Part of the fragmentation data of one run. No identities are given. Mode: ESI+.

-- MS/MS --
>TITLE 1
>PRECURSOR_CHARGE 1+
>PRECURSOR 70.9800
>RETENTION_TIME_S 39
Peak m/z     INTENSITY
=========================
71.0602      155
71.0504      328
70.9811      999

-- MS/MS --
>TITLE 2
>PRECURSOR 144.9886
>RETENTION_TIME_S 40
Peak m/z     INTENSITY
=========================
144.9923     999
126.9487     29
116.9813     176
116.9551     302
101.9861     112
98.9846      99
85.0438      12
84.9594      438
72.9006      23

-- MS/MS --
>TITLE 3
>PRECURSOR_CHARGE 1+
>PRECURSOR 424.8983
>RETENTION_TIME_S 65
Peak m/z     INTENSITY
=========================
289.2223     23
288.9211     233
221.1946     28
220.9351     999
158.9661     86
90.9776      711

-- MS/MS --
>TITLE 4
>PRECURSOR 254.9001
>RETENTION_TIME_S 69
Peak m/z     INTENSITY
=========================
254.8988     999
196.8610     255
186.9080     346
80.9449      127

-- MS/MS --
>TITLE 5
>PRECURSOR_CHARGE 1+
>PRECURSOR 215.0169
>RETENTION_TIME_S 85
Peak m/z     INTENSITY
=========================
146.9993     266
130.0488     109
114.0855     119
96.9197      446
76.0220      252
73.0284      999

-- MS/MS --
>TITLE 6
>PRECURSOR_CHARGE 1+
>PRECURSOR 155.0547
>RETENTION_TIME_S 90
Peak m/z     INTENSITY
=========================
136.9304     999
122.9519     99
118.9216     880
112.1125     59
105.0015     142
95.0232      52
90.9799      143
90.9034      229
84.9604      75
80.9467      188

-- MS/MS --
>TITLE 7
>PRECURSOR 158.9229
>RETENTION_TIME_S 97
Peak m/z     INTENSITY
=========================
158.9249     999
148.0237     21
140.9227     86
126.9405     43
122.9398     29
116.0688     54
116.0450     96
62.9797      117
61.0392      170
59.0504      85

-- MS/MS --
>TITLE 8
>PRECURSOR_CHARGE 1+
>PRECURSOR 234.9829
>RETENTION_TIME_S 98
Peak m/z     INTENSITY
=========================
217.0322     37
195.2314     24
188.8748     40
162.9966     302
152.0677     91
148.0396     132
145.0071     76
136.9314     707
132.9872     143
120.0633     106
118.9704     62
118.9205     119
104.9916     999
82.9441      82
80.9455      123
62.9814      170

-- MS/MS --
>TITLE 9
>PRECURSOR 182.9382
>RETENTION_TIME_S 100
Peak m/z     INTENSITY
=========================
182.9392     999
147.9730     52
137.0962     117
136.9306     989
123.0405     93
55.0137      171

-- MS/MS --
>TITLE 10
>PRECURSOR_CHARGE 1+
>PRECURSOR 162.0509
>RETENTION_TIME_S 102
Peak m/z     INTENSITY
=========================
162.0501     627
103.0354     279
102.0940     155
102.0625     183
101.0598     273
86.0120      271
85.0522      56
60.0810      999
57.0597      54
56.0477      141
55.0559      364

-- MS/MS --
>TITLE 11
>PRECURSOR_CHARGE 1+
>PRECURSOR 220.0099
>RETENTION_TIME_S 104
Peak m/z     INTENSITY
=========================
187.8968     26
187.8701     112
184.1010     111
162.0515     999
159.9977     68
156.1019     106
156.0368     103
120.8946     22

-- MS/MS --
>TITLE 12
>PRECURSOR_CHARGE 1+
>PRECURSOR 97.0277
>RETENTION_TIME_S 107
Peak m/z     INTENSITY
=========================
97.0283      999
81.9877      139
78.9959      244
78.9301      47
78.9211      164
69.0673      40
68.9811      147
68.8871      44
66.9646      133
65.0079      38
64.9857      605
60.9520      122

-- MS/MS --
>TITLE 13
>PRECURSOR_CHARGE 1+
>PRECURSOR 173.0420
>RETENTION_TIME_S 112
Peak m/z     INTENSITY
=========================
154.9952     134
135.0020     97
128.9847     63
124.9593     56
116.0703     342
101.0281     22
100.9917     999
82.9786      88
70.0673      112
56.9655      938

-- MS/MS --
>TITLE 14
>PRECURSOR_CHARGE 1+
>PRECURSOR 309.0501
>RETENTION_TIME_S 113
Peak m/z     INTENSITY
=========================
273.1097     36
254.9259     24
219.0177     281
218.9334     34
201.0080     136
200.9443     26
174.9935     86
173.0120     999
166.9162     23
146.9975     85
145.0172     27
136.0056     39
135.0047     163
128.9868     570
100.9925     96
80.9473      68
56.9658      48

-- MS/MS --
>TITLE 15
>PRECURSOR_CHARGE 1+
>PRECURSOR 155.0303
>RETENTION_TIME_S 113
Peak m/z     INTENSITY
=========================
146.9966     62
135.0023     70
129.9854     29
128.9857     999
111.9781     169
110.9761     878
109.0021     24
100.9924     617
84.9587      50
80.0010      23
74.9766      100
74.0046      82
73.0295      42
66.9872      112
64.9971      937
64.9685      25
64.0472      40
63.0426      43
56.9649      579
56.0199      35
55.0185      747
50.9796      97

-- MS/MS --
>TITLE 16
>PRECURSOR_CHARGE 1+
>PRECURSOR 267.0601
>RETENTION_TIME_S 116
Peak m/z     INTENSITY
=========================
267.0600     999
175.0178     258
130.9776     61
128.9830     441
128.1301     43
119.0220     20
118.9698     480
116.0794     43
100.9951     289

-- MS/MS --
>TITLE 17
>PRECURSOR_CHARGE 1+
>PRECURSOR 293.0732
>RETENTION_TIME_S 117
Peak m/z     INTENSITY
=========================
246.9429     26
220.8734     23
203.0410     154
202.9172     23
185.0306     127
180.9033     31
175.0448     98
171.9723     20
167.9438     31
167.0149     25
157.0348     999
156.9451     27
139.0254     157
131.0177     45
129.0401     58
113.0108     45
98.9183      71
97.0294      66
85.0139      31

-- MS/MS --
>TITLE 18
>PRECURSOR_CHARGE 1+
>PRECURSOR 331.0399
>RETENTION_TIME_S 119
Peak m/z     INTENSITY
=========================
284.9754     186
263.0085     87
258.9301     57
258.8849     66
241.0699     24
241.0072     934
240.8848     157
233.0291     200
232.9663     51
230.0038     32
223.0031     78
222.9691     80
220.9146     34
220.8891     53
219.0204     273
201.0065     300
198.9101     66
196.9856     45
195.0086     868
194.9295     116
185.9779     134
180.9042     383
174.9916     199
173.0128     894
171.0525     89
168.9805     999
150.9836     905
145.0119     38
134.9970     77
128.9862     747
128.0701     150
100.9919     121
96.9197      135
81.9592      44

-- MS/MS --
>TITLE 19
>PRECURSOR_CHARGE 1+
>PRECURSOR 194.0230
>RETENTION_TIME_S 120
Peak m/z     INTENSITY
=========================
194.0237     999
135.0968     32
135.0431     165
98.9854      144
81.0306      125
62.9783      93

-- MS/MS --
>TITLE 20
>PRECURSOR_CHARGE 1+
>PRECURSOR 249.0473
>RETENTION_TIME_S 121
Peak m/z     INTENSITY
=========================
212.9504     123
203.0438     192
202.9392     65
175.0436     331
167.0192     94
160.0109     36
159.0136     999
158.9154     133
157.0363     610
149.0390     110
139.0255     621
136.9329     304
135.0004     139
120.0136     49
113.0086     494
112.9889     84
104.9804     56
103.0231     49
82.9465      49
80.9462      52
68.9833      131

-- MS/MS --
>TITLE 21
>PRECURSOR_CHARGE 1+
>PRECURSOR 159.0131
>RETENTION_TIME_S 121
Peak m/z     INTENSITY
=========================
154.9091     27
136.9310     337
128.9859     65
122.9945     100
118.9216     171
113.0086     999
101.9925     79
100.9922     114
99.0987      95
98.9855      405
87.0002      72
81.0198      200
80.9702      33
80.9475      425
79.0221      47
69.0186      222
68.9828      557
68.9696      257
61.0389      97
56.9646      187

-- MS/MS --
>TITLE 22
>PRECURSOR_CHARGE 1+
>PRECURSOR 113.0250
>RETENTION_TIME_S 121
Peak m/z     INTENSITY
=========================
96.0086      999
70.0290      911
68.9688      87
58.9681      83

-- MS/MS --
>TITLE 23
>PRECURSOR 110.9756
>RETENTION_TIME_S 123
Peak m/z     INTENSITY
=========================
110.9762     999
93.0138      186
93.0022      90
82.9952      34
75.0023      15

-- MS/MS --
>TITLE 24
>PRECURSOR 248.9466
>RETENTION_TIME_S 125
Peak m/z     INTENSITY
=========================
248.9451     999
230.9499     45
230.9170     66
212.9469     70
210.9836     63
203.0335     82
189.0083     31
97.0257      20
95.0706      11
92.9479      27
56.0588      11

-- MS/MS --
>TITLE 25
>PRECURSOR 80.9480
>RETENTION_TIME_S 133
Peak m/z     INTENSITY
=========================
80.9483      999
64.9938      22

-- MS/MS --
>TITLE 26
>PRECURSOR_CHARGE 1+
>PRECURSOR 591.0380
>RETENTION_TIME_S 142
Peak m/z     INTENSITY
=========================
423.0077     437
406.0053     57
404.9977     434
386.9827     205
361.0078     109
342.9973     158
326.9993     320
318.9967     170
317.0182     382
300.9838     63
299.0086     127
291.0057     33
289.0235     55
281.9955     38
256.9938     59
237.0066     55
231.9817     67
230.9823     999
229.0013     53
227.0233     29
213.0067     35
212.9680     98
211.0291     107
191.0177     57
186.9908     387
185.0456     45
185.0121     109
183.0346     82
168.9798     186
152.0553     56
143.0025     31
127.0048     118
124.9891     85
115.0069     72
98.9727      73
84.9591      53

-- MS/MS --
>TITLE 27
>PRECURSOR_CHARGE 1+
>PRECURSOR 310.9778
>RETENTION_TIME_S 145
Peak m/z     INTENSITY
=========================
294.1045     65
293.1489     524
274.9696     154
274.8416     29
264.9831     64
235.0647     24
214.9976     118
190.9929     58
171.9631     35
170.9498     78
169.0363     45
167.0215     49
158.9552     103
152.0912     72
150.0576     67
142.9482     999
136.0746     121
130.0648     35
126.9366     24
124.9371     169

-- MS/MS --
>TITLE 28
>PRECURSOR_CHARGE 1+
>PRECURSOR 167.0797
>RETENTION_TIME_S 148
Peak m/z     INTENSITY
=========================
167.0794     300
148.9471     48
140.9215     28
136.9830     69
128.9837     139
122.9729     65
121.0513     28
120.9532     999
116.9732     32
106.9584     34
104.9445     48
102.9399     175
88.9663      116
88.9506      118
84.9945      22
84.9602      195
76.9298      56
68.9825      143

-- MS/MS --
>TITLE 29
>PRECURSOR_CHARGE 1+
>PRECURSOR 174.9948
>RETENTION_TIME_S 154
Peak m/z     INTENSITY
=========================
156.9599     26
146.9578     33
145.0090     50
142.9477     215
139.0032     219
138.9708     44
130.1007     28
130.0857     24
129.0197     143
128.9866     309
127.0069     147
125.0074     26
124.9611     67
120.9571     28
116.0692     59
115.0012     116
113.0263     47
111.0481     65
111.0084     301
100.9904     413
96.9982      43
87.0101      58
85.0107      27
84.9596      999
68.9959      276
68.9700      99
56.9643      510

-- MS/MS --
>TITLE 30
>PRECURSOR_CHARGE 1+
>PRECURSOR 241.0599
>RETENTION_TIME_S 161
Peak m/z     INTENSITY
=========================
214.8135     40
213.1550     42
196.0941     124
194.9251     43
184.9322     108
181.0263     479
180.9134     38
172.9306     21
168.1063     39
160.9000     21
158.9623     64
158.0791     115
142.9493     167
130.8903     75
128.1053     65
76.9265      46
61.0397      999
58.0649      110

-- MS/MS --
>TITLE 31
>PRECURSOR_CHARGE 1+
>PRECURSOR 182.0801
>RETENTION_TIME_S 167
Peak m/z     INTENSITY
=========================
165.0558     365
147.0440     262
138.9682     52
136.9297     38
136.0760     999
123.0438     752
119.0497     480
119.0111     58
108.9801     23
93.0714      44
91.0545      349
88.0222      83
77.0374      49
74.9298      24
61.0104      62

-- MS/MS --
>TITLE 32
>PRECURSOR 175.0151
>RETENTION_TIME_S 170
Peak m/z     INTENSITY
=========================
166.0002     66
157.0109     147
156.9811     999
147.0201     41
142.9984     75
139.0026     179
138.9721     145
133.0067     45
129.0186     66
128.9854     223
114.9960     40
110.9743     52
100.9908     89
88.9903      31
84.9572      49
70.9807      37

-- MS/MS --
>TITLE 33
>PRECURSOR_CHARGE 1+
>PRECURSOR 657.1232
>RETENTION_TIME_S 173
Peak m/z     INTENSITY
=========================
657.1224     999
640.0993     30
639.1104     33
637.1190     378
635.1302     36
619.1132     18
582.0739     26
528.0790     282
522.4381     40
510.5534     39
508.0797     19
507.0506     39
506.1012     36
500.5321     36
490.0623     15
453.0254     16
449.0024     16
406.0067     19
399.0371     23
384.0273     185
381.0184     15
380.2998     18
366.0122     32
352.0526     85
350.0432     135
335.0279     39
328.0582     36
319.0703     54
318.0640     76
301.0452     62
199.0140     29
197.0276     39
189.0268     56
168.0615     17
160.8914     16
120.0007     97

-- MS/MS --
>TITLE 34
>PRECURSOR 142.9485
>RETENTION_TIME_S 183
Peak m/z     INTENSITY
=========================
142.9484     999
128.9373     8
125.0535     9
124.9953     54
124.9677     82
124.9345     16
119.9345     58
107.0276     29
100.0334     5
99.9941      107
97.9554      22
97.0652      23
86.9733      72
57.0685      49

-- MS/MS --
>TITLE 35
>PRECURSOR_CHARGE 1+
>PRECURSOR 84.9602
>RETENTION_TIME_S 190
Peak m/z     INTENSITY
=========================
84.9605      999
56.9931      5
56.9646      168

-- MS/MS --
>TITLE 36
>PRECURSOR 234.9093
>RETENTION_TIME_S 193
Peak m/z     INTENSITY
=========================
234.9082     999
216.9703     69
216.9401     43
216.9248     35
216.8634     117
202.9884     63
199.1154     28
198.9267     89
198.8906     76
198.1117     98
191.0395     48
190.1995     23
189.0060     652
170.1149     57
136.9301     24
103.0408     56
97.0600      43

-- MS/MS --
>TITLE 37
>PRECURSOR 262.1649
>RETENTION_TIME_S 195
Peak m/z     INTENSITY
=========================
262.1619     999
245.0753     14
245.0198     260
244.9942     127
244.9709     288
244.9489     312
244.9136     431
230.8702     55
230.0567     16
230.0016     420
229.9213     80
229.8301     125
226.8930     173
217.9803     21
217.9211     395
212.8703     167
203.0925     26
194.8570     233
192.8987     32
150.9704     137

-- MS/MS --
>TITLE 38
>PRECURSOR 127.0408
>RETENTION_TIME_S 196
Peak m/z     INTENSITY
=========================
118.9236     137
110.0208     127
109.0244     999
108.9875     44
108.9535     159
95.0080      961
79.0134      192
62.9731      39
56.9629      94

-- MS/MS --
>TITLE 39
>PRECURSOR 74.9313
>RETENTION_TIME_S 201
Peak m/z     INTENSITY
=========================
75.0435      128
75.0231      32
75.0016      175
74.9805      73
74.9317      999
74.0584      35

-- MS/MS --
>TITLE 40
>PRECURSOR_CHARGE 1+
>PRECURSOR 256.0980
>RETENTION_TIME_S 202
Peak m/z     INTENSITY
=========================
256.0990     999
239.1582     11
238.8663     120
228.8985     13
223.8842     14
220.8772     12
212.1062     31
210.8514     42
210.0786     46
206.8874     88
201.8878     36
196.0621     80
192.1176     66
191.8569     47
184.0535     6
178.0400     30
174.8797     36
168.0270     50
164.0451     57
162.8987     15
161.9833     29
158.0585     20
142.9445     56
127.0580     11
123.1595     16
74.9317      28
71.0117      42
53.0393      47

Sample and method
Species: Mus musculus
Instrument: 6545 Q-TOF LC/MS
Sample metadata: health: ARDS model; latitude and longitude as deposited: 40.00 N, 83.02 W; material: bronchoalveolar lavage fluid; treatment: sham (no EV treatment); extract: chloroform-methanol-water (1:3:1)
Project: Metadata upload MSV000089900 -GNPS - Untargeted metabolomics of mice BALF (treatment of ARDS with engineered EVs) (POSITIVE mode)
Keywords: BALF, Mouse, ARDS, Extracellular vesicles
